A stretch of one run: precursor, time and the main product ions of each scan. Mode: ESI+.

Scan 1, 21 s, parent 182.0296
abundant (above 50% of base peak): [97.969]
less abundant (15-50%): [80.945,94.959,98.957,110.956,113.964,116.967,126.988,130.981,131.981,140.978,144.001,144.997,159.013]

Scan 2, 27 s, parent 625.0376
abundant (above 50% of base peak): [622.028]
less abundant (15-50%): [623.030]
low abundance (below 15%): [477.989,540.005,558.018]

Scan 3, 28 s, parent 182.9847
abundant (above 50% of base peak): [97.969]
less abundant (15-50%): [100.935,113.962,116.970,118.945]
low abundance (below 15%): [111.982,112.975,115.979,128.937,128.967,130.980,131.981,136.952,156.976]

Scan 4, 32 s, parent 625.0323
abundant (above 50% of base peak): [622.029]
less abundant (15-50%): [623.031]
low abundance (below 15%): [477.988,540.005,541.006,558.014]

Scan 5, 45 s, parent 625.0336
abundant (above 50% of base peak): [622.028]
less abundant (15-50%): [623.031]
low abundance (below 15%): [475.994,477.988,540.005,558.016]

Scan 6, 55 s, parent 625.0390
abundant (above 50% of base peak): [622.028]
less abundant (15-50%): [623.031]
low abundance (below 15%): [477.989,540.005,541.008,558.015]

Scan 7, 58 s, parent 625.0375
abundant (above 50% of base peak): [622.028]
less abundant (15-50%): [623.030]
low abundance (below 15%): [393.969,475.992,477.988,540.004,541.008,558.015]

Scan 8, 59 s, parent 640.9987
abundant (above 50% of base peak): [602.019,602.093]
less abundant (15-50%): [289.922,342.777,381.875,475.772,515.286,516.718,518.713,542.970,546.966,563.046,600.712,603.025]

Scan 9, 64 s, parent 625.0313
abundant (above 50% of base peak): [622.028]
less abundant (15-50%): [623.031]
low abundance (below 15%): [393.970,477.988,540.005,541.007,558.015]

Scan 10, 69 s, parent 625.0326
abundant (above 50% of base peak): [622.028]
less abundant (15-50%): [623.031]
low abundance (below 15%): [477.988,540.006,558.017]

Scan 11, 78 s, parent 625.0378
abundant (above 50% of base peak): [622.028]
less abundant (15-50%): [623.031]
low abundance (below 15%): [477.990,540.004,558.017]

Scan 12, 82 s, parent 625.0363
abundant (above 50% of base peak): [622.029]
less abundant (15-50%): [623.031]
low abundance (below 15%): [393.970,475.992,477.988,540.005,541.008,558.016]

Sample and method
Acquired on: maXis
Method: C18 reversed phase, positive mode, LC-MS/MS, maXis Impact
Run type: blank
Study: Swab background analysis of catchall buccal swabs
Repository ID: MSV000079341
